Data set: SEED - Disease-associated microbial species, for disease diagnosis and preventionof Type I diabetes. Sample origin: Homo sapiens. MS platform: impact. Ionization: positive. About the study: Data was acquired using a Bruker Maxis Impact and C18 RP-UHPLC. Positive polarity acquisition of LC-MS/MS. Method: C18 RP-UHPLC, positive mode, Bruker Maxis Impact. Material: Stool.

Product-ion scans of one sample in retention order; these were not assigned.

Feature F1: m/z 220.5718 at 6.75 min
56.966 = 2% | 77.038 = 7% | 95.048 = 8% | 105.034 = 80% | 106.037 = 5% | 115.007 = 2% | 117.000 = 5% | 147.982 = 2% | 150.985 = 3% | 160.991 = 21% | 161.995 = 2% | 165.989 = 2% | 179.001 = 44% | 180.006 = 4% | 184.003 = 2% | 193.016 = 2% | 197.011 = 73% | 198.016 = 4% | 199.030 = 2% | 211.027 = 2% | 215.022 = 100% | 216.025 = 4%

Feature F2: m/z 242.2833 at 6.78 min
77.038 = 5% | 95.048 = 10% | 105.034 = 71% | 106.037 = 6% | 112.988 = 2% | 116.997 = 3% | 150.983 = 3% | 160.991 = 16% | 163.077 = 5% | 165.996 = 2% | 179.001 = 32% | 180.006 = 3% | 197.012 = 71% | 198.015 = 8% | 201.003 = 2% | 202.014 = 2% | 215.022 = 100% | 216.024 = 6% | 217.026 = 3% | 233.032 = 5% | 239.033 = 2% | 242.282 = 5%

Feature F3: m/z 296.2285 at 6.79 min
67.054 = 19% | 79.054 = 32% | 81.034 = 91% | 81.070 = 42% | 83.050 = 19% | 91.053 = 31% | 93.069 = 38% | 95.049 = 51% | 95.085 = 21% | 105.069 = 30% | 107.085 = 40% | 109.101 = 22% | 133.101 = 38% | 147.116 = 25% | 151.112 = 100% | 161.133 = 23% | 165.127 = 61% | 179.002 = 22% | 179.143 = 19% | 197.011 = 30% | 215.022 = 41% | 277.216 = 32%

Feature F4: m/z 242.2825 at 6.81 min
77.038 = 9% | 95.050 = 4% | 98.988 = 2% | 105.033 = 87% | 106.037 = 8% | 117.000 = 4% | 135.009 = 3% | 160.991 = 21% | 163.075 = 7% | 164.077 = 2% | 179.001 = 40% | 180.006 = 4% | 197.012 = 69% | 198.015 = 5% | 202.014 = 2% | 215.022 = 100% | 216.026 = 9% | 217.023 = 2% | 219.014 = 2% | 233.032 = 3% | 239.032 = 5% | 242.282 = 3%

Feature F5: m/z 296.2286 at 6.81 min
79.054 = 43% | 81.033 = 83% | 81.071 = 54% | 91.054 = 30% | 93.069 = 32% | 95.049 = 45% | 95.086 = 33% | 105.069 = 28% | 107.085 = 39% | 109.065 = 22% | 109.101 = 26% | 119.085 = 27% | 125.096 = 18% | 133.101 = 31% | 147.117 = 30% | 151.112 = 100% | 161.133 = 20% | 165.127 = 52% | 179.002 = 30% | 197.011 = 40% | 215.021 = 72% | 277.216 = 28%

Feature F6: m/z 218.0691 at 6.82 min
56.968 = 7% | 77.039 = 6% | 95.047 = 11% | 105.034 = 96% | 106.038 = 8% | 137.029 = 5% | 146.998 = 5% | 155.033 = 6% | 160.992 = 15% | 168.994 = 5% | 171.034 = 9% | 179.001 = 46% | 180.004 = 5% | 183.030 = 5% | 185.048 = 7% | 193.038 = 10% | 197.012 = 95% | 199.066 = 8% | 203.059 = 12% | 213.079 = 8% | 215.021 = 100%

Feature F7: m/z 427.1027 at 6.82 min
105.034 = 35% | 160.991 = 4% | 163.075 = 25% | 179.002 = 14% | 197.012 = 22% | 215.021 = 37% | 216.028 = 4% | 319.193 = 24% | 320.196 = 5% | 323.078 = 11% | 337.202 = 100% | 338.207 = 31% | 355.212 = 29% | 356.218 = 8% | 365.131 = 19% | 366.138 = 5% | 383.156 = 5% | 399.109 = 12% | 401.164 = 7% | 419.175 = 11% | 424.272 = 4% | 427.101 = 14%

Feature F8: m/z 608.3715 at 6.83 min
85.102 = 8% | 89.060 = 25% | 121.066 = 12% | 133.087 = 40% | 144.078 = 21% | 147.082 = 7% | 166.092 = 16% | 177.114 = 25% | 188.106 = 13% | 247.208 = 24% | 267.160 = 8% | 291.234 = 12% | 363.179 = 9% | 365.139 = 7% | 407.205 = 23% | 451.232 = 25% | 495.258 = 18% | 605.424 = 100% | 606.427 = 39%

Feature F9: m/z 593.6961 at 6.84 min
89.061 = 27% | 121.066 = 18% | 133.087 = 55% | 144.078 = 34% | 166.092 = 25% | 177.113 = 36% | 180.104 = 36% | 188.105 = 12% | 221.140 = 11% | 247.208 = 35% | 291.233 = 17% | 301.156 = 100% | 302.160 = 20% | 363.180 = 12% | 407.205 = 32% | 451.231 = 39% | 495.257 = 21% | 591.407 = 27%

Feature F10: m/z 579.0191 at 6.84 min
85.101 = 18% | 89.060 = 55% | 121.065 = 31% | 133.087 = 100% | 144.078 = 46% | 147.082 = 18% | 165.093 = 16% | 166.092 = 40% | 177.114 = 54% | 188.105 = 21% | 221.140 = 17% | 247.208 = 48% | 291.234 = 24% | 363.180 = 27% | 407.206 = 57% | 451.232 = 56% | 495.258 = 39% | 539.283 = 16%

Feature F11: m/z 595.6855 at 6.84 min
89.060 = 6% | 121.066 = 3% | 133.087 = 10% | 144.078 = 6% | 166.091 = 5% | 177.114 = 7% | 180.104 = 5% | 188.105 = 2% | 221.139 = 2% | 247.208 = 6% | 291.233 = 3% | 301.156 = 12% | 302.160 = 3% | 363.180 = 3% | 407.205 = 8% | 451.231 = 8% | 452.236 = 3% | 495.259 = 5% | 593.345 = 23% | 593.679 = 21% | 594.012 = 12% | 595.685 = 100%

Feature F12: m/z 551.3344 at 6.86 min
89.062 = 8% | 121.068 = 5% | 133.089 = 13% | 144.081 = 6% | 147.084 = 2% | 166.094 = 5% | 177.117 = 9% | 221.144 = 3% | 247.212 = 7% | 291.238 = 3% | 363.186 = 3% | 407.213 = 9% | 451.240 = 10% | 495.267 = 7% | 549.329 = 43% | 549.662 = 33% | 551.333 = 100%
